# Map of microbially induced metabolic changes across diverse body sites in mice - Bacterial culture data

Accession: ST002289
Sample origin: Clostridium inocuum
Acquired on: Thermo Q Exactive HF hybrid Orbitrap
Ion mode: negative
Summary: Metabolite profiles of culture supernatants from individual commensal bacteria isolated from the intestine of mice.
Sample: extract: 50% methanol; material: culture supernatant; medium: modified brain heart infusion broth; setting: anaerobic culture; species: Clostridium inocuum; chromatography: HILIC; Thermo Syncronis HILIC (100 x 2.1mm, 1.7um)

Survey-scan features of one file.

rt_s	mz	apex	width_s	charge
113	93.009	3.5e4	3	-
113	117.042	9.1e4	3	-
113	116.996	3.4e4	3	-
113	100.926	1.8e4	11	-
114	144.030	8.8e4	10	1
114	116.995	7.7e4	6	-
114	100.040	4.7e4	7	-
114	83.025	3.6e4	3	-
115	117.043	5.5e4	4	-
116	139.001	5.4e4	17	-
116	284.931	2.1e4	15	1
116	199.941	1.9e4	13	-
116	100.926	1.7e4	7	-
117	133.050	2.7e4	14	-
117	100.914	1.8e4	5	-
117	85.999	1.7e4	13	-
117	153.868	1.4e4	26	-
118	527.249	3.4e4	20	1
118	100.952	2.8e4	12	-
118	117.042	2.2e4	8	-
118	115.944	1.9e4	8	-
118	224.017	1.4e4	17	-
118	144.955	1.1e4	12	-
119	100.914	3.4e4	6	-
120	144.066	9.8e4	15	1
120	115.897	2.5e4	13	-
121	188.092	1.2e4	10	-
121	244.849	1.2e4	13	-
121	177.040	1.1e4	9	-
121	75.008	1.7e4	9	-
122	312.835	5.6e4	21	1
122	83.025	5.5e4	13	-
123	313.835	1.4e4	20	-
124	117.055	5.7e4	5	-
124	328.808	1.8e4	21	1
127	230.102	4.2e4	11	1
127	139.944	2.8e4	20	-
127	100.926	1.8e4	12	-
127	211.071	1.7e4	11	-
127	173.925	1.6e4	39	-
128	226.119	7.0e4	27	1
129	227.103	4.2e4	14	-
129	234.819	3.3e4	55	-
129	357.165	1.9e4	19	-
130	131.034	7.1e4	8	-
130	195.050	6.5e4	19	-
130	212.055	3.7e4	9	1
130	234.061	1.6e4	23	-
130	244.027	1.3e4	8	-
130	100.926	1.4e4	6	-
132	149.045	8.8e4	21	1
132	192.066	3.6e4	10	1
132	190.050	3.3e4	8	1
132	71.014	2.9e4	17	-
132	113.024	2.6e4	20	-
133	187.021	6.8e4	15	-
133	236.816	1.1e4	19	-
133	204.050	2.3e4	16	-
133	146.927	1.7e4	11	-
133	185.021	1.6e4	15	-
134	131.034	7.0e4	11	1
134	101.024	5.0e4	15	-
134	269.086	3.8e4	11	1
134	261.058	3.5e4	11	1
134	361.160	3.3e4	14	1
134	239.076	3.3e4	10	1
134	219.959	1.3e4	13	-
134	303.988	1.1e4	8	-
134	275.993	1.1e4	11	-
134	186.933	1.1e4	15	-
135	105.960	1.0e5	60	-
135	341.043	1.4e4	17	-
136	115.944	1.9e4	15	-
136	119.058	1.8e4	4	-
136	345.129	3.8e4	14	1
136	227.091	1.8e4	17	-
136	452.213	1.5e4	14	-
136	181.097	1.2e4	15	-
137	293.074	4.0e4	18	-
137	375.139	2.2e4	16	-
137	367.110	2.0e4	14	-
137	226.084	1.7e4	16	-
138	119.010	1.5e4	13	-
139	483.244	2.1e4	17	-
139	468.216	1.8e4	12	-
139	473.163	1.5e4	13	-
140	451.181	7.6e4	12	1
140	325.012	3.2e4	14	-
140	489.194	1.7e4	15	1
140	171.040	1.3e4	14	-
141	467.212	7.8e4	14	-
141	259.074	2.7e4	17	1
141	275.102	1.5e4	17	-
141	225.149	1.2e4	15	-
142	310.103	1.3e4	19	-
143	141.019	2.2e4	11	-
143	115.897	1.9e4	33	-
143	225.025	1.1e4	15	-
144	146.927	1.5e4	5	-
144	332.085	1.3e4	20	-
145	326.134	2.0e4	21	-
145	301.139	1.7e4	28	-
145	309.105	1.7e4	27	-
147	343.149	8.4e4	17	-
147	200.858	7.6e4	47	-
148	83.025	6.0e4	21	-
148	300.029	2.2e4	13	-
148	199.977	2.1e4	14	-
148	244.847	1.8e4	47	-
149	344.153	1.7e4	14	-
149	146.927	1.6e4	12	-
152	216.980	3.2e4	17	-
152	185.042	1.5e4	16	-
152	286.014	1.8e4	12	1
153	89.040	2.7e4	4	-
153	201.858	1.5e4	75	-
153	132.074	1.4e4	31	-
155	89.008	2.7e4	5	-
155	202.964	1.6e4	14	-
155	271.998	8.0e4	11	1
155	257.982	3.9e4	18	1
155	89.040	3.8e4	3	-
155	137.035	3.1e4	37	-
156	165.055	9.0e4	26	-
156	89.040	2.9e4	2	-
156	287.123	2.7e4	15	1
156	191.057	1.3e4	4	-
156	231.047	1.2e4	21	-
157	89.008	5.4e4	2	-
157	89.040	2.8e4	3	-
157	117.032	1.1e4	19	-
158	89.040	6.8e4	3	-
158	117.078	1.1e4	16	-
159	88.040	8.9e4	13	-
159	69.009	1.2e4	7	-
160	192.066	9.7e4	19	-
160	89.008	7.6e4	2	-
160	191.057	2.0e4	9	-
161	89.017	1.4e4	7	-
161	89.029	1.4e4	5	-
162	83.025	7.5e4	14	-
162	89.008	6.1e4	3	-
163	89.039	8.7e4	3	-
163	281.086	3.0e4	20	-
163	89.019	1.4e4	8	-
163	192.049	1.1e4	11	-
164	89.008	1.0e5	3	-
164	89.019	1.6e4	4	-
164	100.914	1.7e4	10	-
164	229.118	1.6e4	17	-
164	89.017	1.4e4	3	-
165	89.009	9.7e4	2	-
166	89.040	1.1e5	3	-
166	89.008	3.8e4	3	1
166	112.040	1.8e4	12	-
166	117.919	4.6e4	23	-
166	325.112	2.9e4	14	1
166	89.029	2.0e4	4	-
166	89.018	2.0e4	4	-
167	89.039	1.1e5	3	-
167	105.989	9.6e4	62	-
167	89.008	8.3e4	4	1
167	190.017	7.0e4	11	1
167	89.009	2.8e4	3	1
168	89.017	1.6e4	3	-
168	89.018	1.5e4	4	-
169	83.025	8.3e4	7	-
169	89.008	5.8e4	3	1
169	100.914	1.1e4	4	-
170	216.087	3.3e4	14	1
170	89.018	1.6e4	16	-
171	197.056	8.8e4	8	-
171	89.009	8.0e4	4	1
171	161.045	3.1e4	16	-
171	89.030	2.1e4	14	-
171	89.018	1.5e4	6	-
171	89.040	9.1e4	2	-
171	116.035	3.2e4	6	-
172	155.873	2.7e4	24	-
172	89.028	1.8e4	9	-
172	100.914	1.6e4	10	-
172	221.949	1.4e4	12	-
172	137.024	1.3e4	26	-
172	157.871	1.1e4	13	-
173	176.038	9.1e4	14	-
173	184.043	1.2e4	13	-
174	198.022	2.1e4	10	-
174	89.018	2.1e4	4	-
174	89.008	1.1e5	4	-
175	229.036	1.7e4	13	-
175	313.048	1.4e4	13	-
175	260.078	1.4e4	20	-
176	89.009	4.7e4	3	-
176	89.017	2.3e4	4	-
176	89.018	1.7e4	6	-
177	89.008	1.1e5	4	-
177	116.928	9.9e4	13	-
177	89.040	9.4e4	4	-
177	244.027	2.0e4	13	-
177	89.040	1.8e4	3	-
